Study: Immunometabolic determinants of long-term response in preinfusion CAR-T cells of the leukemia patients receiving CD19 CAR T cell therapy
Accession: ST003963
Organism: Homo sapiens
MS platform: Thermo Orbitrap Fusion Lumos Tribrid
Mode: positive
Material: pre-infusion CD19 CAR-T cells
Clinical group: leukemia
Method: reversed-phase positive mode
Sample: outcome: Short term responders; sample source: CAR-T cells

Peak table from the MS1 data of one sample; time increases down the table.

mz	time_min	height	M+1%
472.3398	9.02	9.4e5	19
178.2829	9.02	7.0e5	-
299.1620	9.02	5.5e5	-
421.2328	9.02	4.4e5	-
344.2433	9.02	1.8e5	-
267.2320	9.02	1.6e5	-
515.3581	9.03	3.6e5	31
440.3584	9.03	1.0e6	24
396.3321	9.03	6.2e5	27
423.3313	9.03	2.3e5	-
379.3054	9.04	3.2e5	-
213.1669	9.04	2.6e5	-
471.3318	9.04	2.4e5	-
838.6847	9.04	1.8e5	-
444.3322	9.05	6.6e5	-
335.2790	9.05	3.1e5	-
291.2532	9.05	3.0e5	-
373.2949	9.05	2.7e5	-
390.3218	9.05	2.5e5	-
352.3061	9.05	2.4e5	-
400.3058	9.06	2.9e5	-
308.2796	9.06	1.6e5	-
155.1291	9.07	2.9e5	-
258.2428	9.07	2.2e5	-
397.2927	9.07	2.1e5	-
454.2931	9.08	3.6e5	-
200.2009	9.08	3.2e5	-
837.6816	9.08	2.9e5	-
226.0977	9.08	2.6e5	-
137.1324	9.08	2.5e5	-
219.1744	9.08	1.7e5	-
116.0525	9.09	7.4e5	-
112.0868	9.09	4.4e5	-
572.3351	9.09	3.2e5	40
546.3556	9.09	2.4e5	-
140.1181	9.09	1.8e5	-
284.2405	9.09	1.8e5	-
169.1447	9.09	1.6e5	-
339.2897	9.09	1.5e5	-
774.5644	9.10	3.9e5	40
776.5791	9.10	3.5e5	63
480.3088	9.10	2.3e5	-
802.5943	9.10	1.8e5	-
486.4523	9.10	1.6e5	-
111.0201	9.11	1.3e6	-
530.3246	9.11	7.7e5	34
646.3799	9.11	2.9e5	41
372.3474	9.12	2.3e5	-
354.3368	9.12	2.1e5	-
544.3869	9.12	2.0e5	-
389.3053	9.12	1.8e5	-
394.3292	9.12	1.7e5	-
830.5678	9.13	6.7e5	65
860.6141	9.13	2.7e5	-
906.6720	9.13	2.4e5	63
702.5632	9.13	2.3e5	-
522.3747	9.13	1.7e5	-
383.3307	9.13	1.6e5	-
811.6018	9.14	1.1e6	-
178.2848	9.14	9.9e5	-
774.6007	9.14	8.5e5	-
297.0827	9.14	7.5e5	-
768.5900	9.14	7.0e5	-
759.6376	9.14	6.5e5	-
804.5518	9.14	5.9e5	47
754.5379	9.14	5.4e5	-
692.5590	9.14	3.5e5	-
748.5836	9.14	3.0e5	-
202.0887	9.14	2.1e5	-
880.4762	9.14	2.0e5	-
828.5514	9.14	2.0e5	46
522.8766	9.14	1.9e5	-
793.5927	9.14	1.7e5	-
367.2461	9.14	1.7e5	-
149.0234	9.15	9.0e5	-
279.1591	9.15	5.8e5	18
389.1121	9.15	2.8e5	-
857.5866	9.15	2.8e5	-
500.3614	9.15	2.7e5	-
149.0449	9.15	2.0e5	-
111.0201	9.16	1.2e6	-
139.9878	9.16	1.1e6	-
788.6779	9.16	2.1e5	52
745.5571	9.16	1.7e5	-
255.2320	9.16	1.5e5	-
118.0862	9.17	1.3e6	-
478.3480	9.17	3.3e5	63
678.5069	9.17	1.9e5	-
212.1433	9.17	1.8e5	-
368.4251	9.19	7.1e5	24
456.3353	9.19	3.9e5	46
676.5473	9.19	1.8e5	-
894.6355	9.19	1.6e5	-
395.2769	9.20	1.5e6	-
850.6093	9.20	3.3e5	50
323.2766	9.20	2.5e5	-
214.2166	9.20	2.1e5	-
434.3219	9.21	3.2e5	34
856.5835	9.22	5.4e5	-
800.6715	9.22	3.4e5	-
771.5718	9.22	2.3e5	-
347.2765	9.22	2.0e5	-
829.7466	9.22	1.7e5	-
758.6504	9.22	1.6e5	-
123.1168	9.22	1.6e5	-
140.0817	9.23	1.3e6	-
113.0708	9.23	1.2e6	-
775.6043	9.23	4.8e5	23
766.5745	9.23	4.6e5	-
136.0868	9.23	3.6e5	-
167.0927	9.23	2.0e5	-
797.5872	9.23	1.8e5	-
166.0974	9.23	1.7e5	-
762.5567	9.24	9.2e5	36
772.5838	9.24	3.2e5	42
764.6036	9.24	2.6e5	-
712.5280	9.24	2.4e5	-
837.6155	9.24	2.4e5	-
879.7026	9.24	2.2e5	-
817.6468	9.24	1.9e5	-
838.6296	9.24	1.9e5	-
693.5625	9.24	1.8e5	-
760.6676	9.24	1.8e5	-
778.5367	9.24	1.5e5	-
480.3088	9.25	2.6e5	-
118.0862	9.27	1.2e6	-
718.5329	9.28	1.5e6	33
720.5896	9.28	1.3e6	44
811.6692	9.28	1.1e6	39
768.5533	9.28	1.1e6	-
724.5282	9.28	1.1e6	35
730.5387	9.28	1.0e6	45
787.6689	9.28	1.0e6	27
496.3401	9.28	9.3e5	-
812.6140	9.28	9.2e5	44
785.6538	9.28	7.8e5	25
799.6692	9.28	7.3e5	-
794.6057	9.28	6.8e5	53
801.6836	9.28	6.6e5	50
546.4885	9.28	6.6e5	35
772.6218	9.28	6.5e5	44
830.7489	9.28	6.5e5	25
184.0734	9.28	6.3e5	-
746.5696	9.28	5.4e5	48
744.5912	9.28	5.1e5	-
701.5597	9.28	5.0e5	-
675.5439	9.28	4.4e5	-
405.3193	9.28	4.3e5	28
744.5540	9.28	4.2e5	-
832.7640	9.28	3.8e5	-
858.5987	9.28	3.3e5	65
769.5937	9.28	3.3e5	43
878.6996	9.28	3.3e5	-
774.6374	9.28	3.0e5	52
337.2739	9.28	3.0e5	-
627.5350	9.28	2.6e5	-
792.5891	9.28	2.5e5	-
776.5591	9.28	2.5e5	-
794.5676	9.28	2.4e5	59
773.6549	9.28	2.4e5	-
790.5758	9.28	2.4e5	52
798.6372	9.28	2.2e5	-
328.3213	9.28	2.1e5	-
755.5415	9.28	2.0e5	-
740.5231	9.28	1.7e5	-
749.5881	9.28	1.6e5	-
854.5684	9.28	1.6e5	-
820.5849	9.28	1.6e5	-
339.2715	9.29	1.5e6	23
130.1589	9.29	1.1e6	-
390.3216	9.29	9.9e5	21
416.3525	9.29	7.9e5	26
373.2950	9.29	7.5e5	-
228.2323	9.29	6.9e5	13
341.2871	9.29	5.0e5	-
123.0803	9.29	5.0e5	-
365.2871	9.29	4.2e5	-
353.2871	9.29	4.0e5	-
383.2977	9.29	3.5e5	20
751.5474	9.29	2.6e5	-
298.2741	9.29	2.4e5	-
707.5419	9.29	2.2e5	-
281.2476	9.29	1.5e5	-
706.5378	9.32	6.1e5	-
124.0523	9.32	5.7e5	-
770.5670	9.32	4.8e5	-
766.5343	9.32	4.7e5	43
491.3744	9.32	4.2e5	40
964.7146	9.32	3.9e5	-
796.5836	9.32	3.4e5	-
731.6065	9.32	3.2e5	-
497.3435	9.32	2.7e5	-
800.6160	9.32	2.2e5	-
764.5227	9.32	2.1e5	-
792.5523	9.32	1.8e5	-
861.6187	9.32	1.8e5	-
850.2508	9.32	1.8e5	-
268.0825	9.32	1.8e5	-
840.6467	9.32	1.7e5	-
451.3241	9.32	1.6e5	-
796.6196	9.32	1.5e5	-
202.0885	9.32	2.0e5	-
791.6261	9.33	4.3e5	-
650.4395	9.33	4.2e5	-
438.2981	9.33	4.0e5	-
722.5073	9.33	2.9e5	-
745.5941	9.33	2.5e5	-
767.5779	9.33	2.2e5	-
482.8608	9.33	2.2e5	-
325.2924	9.33	2.1e5	-
842.6621	9.33	1.7e5	-
750.5436	9.34	6.7e5	-
769.5567	9.34	5.3e5	-
752.5575	9.34	2.5e5	-
678.4773	9.34	1.9e5	-
525.3999	9.34	1.9e5	-
125.0902	9.35	5.8e5	-
324.2899	9.35	1.7e5	-
138.1024	9.36	3.9e5	-
380.3314	9.37	3.9e5	-
481.3736	9.37	2.8e5	-
634.4528	9.37	2.7e5	-
244.2456	9.38	1.2e6	-
111.0916	9.38	9.7e5	-
286.2562	9.38	5.9e5	31
123.0803	9.38	5.8e5	-
437.3473	9.38	4.2e5	-
392.3977	9.38	3.4e5	-
282.2792	9.38	2.1e5	-
270.2612	9.38	1.8e5	-
201.0696	9.38	1.6e5	-
154.1339	9.38	1.6e5	-
269.2297	9.38	1.6e5	-
431.3351	9.38	1.5e5	-
397.2769	9.38	1.5e5	-
558.3194	9.39	2.0e5	-
410.3478	9.41	1.3e6	25
178.2831	9.41	6.3e5	-
393.3214	9.41	5.5e5	-
590.4266	9.41	3.2e5	-
339.2896	9.41	3.0e5	35
366.3215	9.42	5.0e5	-
546.4006	9.42	3.2e5	-
321.2790	9.42	1.7e5	-
349.2950	9.43	7.2e5	-
305.2688	9.43	2.9e5	-
502.3743	9.43	2.5e5	-
509.3658	9.43	2.1e5	-
651.4432	9.43	1.7e5	-
322.2953	9.43	1.6e5	-
352.3397	9.43	1.6e5	-
270.2792	9.44	2.0e5	-
123.0803	9.44	5.0e5	-
368.3160	9.47	2.1e5	-
112.0868	9.50	9.1e5	-
111.0201	9.52	9.7e5	-
688.5212	9.52	2.5e5	-
480.3583	9.52	2.1e5	-
1023.7592	9.52	1.7e5	-
110.0711	9.53	1.5e6	-
113.0708	9.53	1.4e6	-
520.3954	9.53	6.5e5	60
179.0928	9.53	5.9e5	-
644.4948	9.53	3.3e5	39
121.0634	9.53	2.5e5	-
835.6665	9.53	1.6e5	-
139.9878	9.54	1.2e6	-
725.5580	9.54	2.5e5	35
112.0867	9.55	7.2e5	-
186.9811	9.55	3.6e5	-
1022.7558	9.55	2.8e5	-
118.0862	9.55	1.1e6	7
496.3401	9.55	9.7e5	29
178.2852	9.55	6.8e5	-
479.3554	9.55	6.6e5	-
556.4422	9.55	5.4e5	35
123.0803	9.55	5.1e5	-
600.4687	9.55	4.1e5	46
522.3556	9.55	3.0e5	-
140.9956	9.55	1.9e5	-
128.1181	9.56	8.2e5	-
140.1180	9.56	4.1e5	-
513.4704	9.56	1.5e5	-
233.1512	9.56	1.5e5	-
142.0974	9.57	3.6e5	-
155.1291	9.58	6.6e5	-
169.1446	9.58	3.7e5	-
154.1338	9.58	3.0e5	-
196.1557	9.58	1.9e5	-
142.1338	9.58	1.6e5	-
130.1589	9.59	9.0e5	-
512.4159	9.59	8.1e5	-
124.0523	9.59	5.0e5	-
562.3953	9.59	2.7e5	-
468.3897	9.60	1.2e6	36
146.9804	9.60	5.6e5	-
123.0803	9.60	4.4e5	-
424.3636	9.61	1.5e6	24
239.1492	9.61	1.7e5	-
126.1025	9.62	1.2e6	-
688.5212	9.62	2.1e5	-
380.3372	9.63	1.4e6	19
139.9878	9.63	1.2e6	-
195.1229	9.63	4.3e5	-
385.2929	9.63	1.5e5	-
130.1589	9.63	9.3e5	-
336.3110	9.63	8.3e5	20
184.9856	9.63	7.8e5	-
363.3107	9.63	4.1e5	-
319.2845	9.63	2.5e5	-
202.0886	9.63	1.5e5	-
644.4948	9.64	3.8e5	-
428.3373	9.64	3.3e5	-
612.1829	9.64	2.2e5	-
142.1590	9.64	2.1e5	-
319.2997	9.64	1.8e5	-
376.3188	9.64	1.7e5	-
194.1401	9.65	3.1e5	-
341.2673	9.65	1.7e5	-
111.0915	9.66	1.5e6	-
126.1025	9.66	1.5e6	-
153.1135	9.66	1.3e6	-
137.0820	9.66	6.6e5	-
113.1072	9.66	6.4e5	-
217.1196	9.66	6.3e5	-
178.2859	9.66	5.3e5	-
113.9636	9.66	5.2e5	-
128.0817	9.66	4.8e5	-
180.1245	9.66	3.0e5	-
136.0868	9.67	8.5e5	-
123.0801	9.67	5.2e5	-
600.4685	9.67	4.5e5	-
193.1084	9.67	1.7e5	-
206.1035	9.67	1.7e5	-
178.2829	9.68	5.2e5	-
183.0877	9.68	1.7e5	-
108.0555	9.68	1.5e5	-
480.1574	9.71	1.2e6	45
549.4163	9.71	1.2e6	55
130.1589	9.71	9.9e5	-
281.0512	9.71	9.4e5	-
628.1951	9.71	8.6e5	-
322.0779	9.71	7.4e5	-
429.0888	9.71	5.3e5	45
124.0523	9.71	4.8e5	-
540.9029	9.71	3.4e5	43
611.1852	9.71	3.1e5	-
1080.7975	9.71	2.3e5	69
513.4194	9.71	2.2e5	-
237.1848	9.71	1.7e5	-
308.0260	9.71	1.6e5	-
248.0590	9.71	1.0e6	-
123.0796	9.71	4.8e5	-
149.0449	9.71	4.3e5	-
224.0633	9.71	2.8e5	-
167.0553	9.71	2.5e5	-
225.0607	9.71	2.2e5	-
275.2370	9.71	1.8e5	-
282.0510	9.71	1.6e5	-
242.2479	9.72	5.0e5	16
376.3188	9.73	5.2e5	28
319.2997	9.73	4.8e5	20
113.0708	9.75	1.5e6	-
112.0868	9.75	1.5e6	-
122.0712	9.75	1.4e6	-
136.0868	9.75	9.9e5	-
124.0523	9.75	4.3e5	-
123.0916	9.75	2.6e5	-
193.1448	9.75	2.0e5	-
228.1960	9.75	1.8e5	-
153.1135	9.76	1.4e6	-
138.1024	9.76	9.0e5	-
155.1291	9.76	6.2e5	-
167.1290	9.76	5.3e5	-
179.1292	9.76	3.7e5	-
152.1182	9.76	3.6e5	-
139.0977	9.76	3.3e5	-
114.1024	9.76	3.3e5	-
181.1448	9.76	2.4e5	-
208.1192	9.76	1.8e5	-
208.1556	9.76	1.7e5	-
674.4626	9.78	3.5e5	39
139.9878	9.79	8.8e5	-
548.3011	9.80	4.8e5	42
220.1556	9.80	1.8e5	-
1295.5840	9.81	7.8e5	45
974.9586	9.81	7.4e5	94
1273.6034	9.81	6.5e5	90
767.3798	9.81	5.9e5	-
702.5368	9.81	5.2e5	22
123.0803	9.81	4.5e5	-
1293.1098	9.81	4.1e5	205
668.3482	9.81	3.3e5	-
604.3638	9.81	2.8e5	41
218.1400	9.81	2.3e5	-
747.5701	9.81	2.1e5	-
725.5302	9.81	1.7e5	-
512.4680	9.82	9.7e5	38
217.1196	9.82	8.4e5	-
178.2831	9.82	6.3e5	-
